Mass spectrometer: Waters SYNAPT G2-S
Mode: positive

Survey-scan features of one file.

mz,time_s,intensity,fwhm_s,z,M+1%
224.029,590,8.0e2,92,-,-
207.110,590,7.8e2,156,-,-
252.876,590,6.9e2,48,-,-
368.774,590,6.8e2,32,-,-
229.068,590,6.5e2,48,-,-
144.102,590,5.7e2,125,-,-
316.762,590,5.6e2,71,-,-
187.094,590,5.2e2,125,-,-
114.091,590,4.6e2,40,-,-
190.097,590,4.2e2,64,-,-
705.504,590,3.6e2,45,-,-
593.215,590,3.4e2,32,-,-
401.143,590,3.3e2,36,-,-
399.246,590,3.2e2,48,-,-
313.161,590,3.0e2,41,-,-
259.094,590,2.6e2,28,-,-
572.744,590,2.4e2,20,-,-
273.094,594,2.0e3,256,-,-
114.066,594,1.2e3,92,-,-
332.331,594,6.7e2,245,-,-
261.128,594,5.3e2,60,-,-
353.264,594,5.1e2,16,-,-
354.283,594,4.5e2,45,-,-
216.128,594,4.2e2,32,-,-
201.111,594,4.1e2,87,-,-
318.127,594,4.0e2,36,-,-
384.747,594,4.0e2,36,-,-
489.191,594,3.5e2,84,-,-
332.734,594,3.2e2,41,-,-
359.201,594,3.2e2,23,-,-
257.099,594,3.1e2,40,-,-
329.194,594,2.9e2,73,-,-
236.168,598,7.4e2,97,-,-
478.828,598,6.0e2,44,-,-
258.279,598,4.0e2,120,-,-
347.290,598,3.7e2,28,-,-
352.811,598,3.6e2,87,-,-
104.070,598,3.4e2,129,-,-
352.800,598,3.4e2,41,-,-
204.123,598,3.0e2,33,-,-
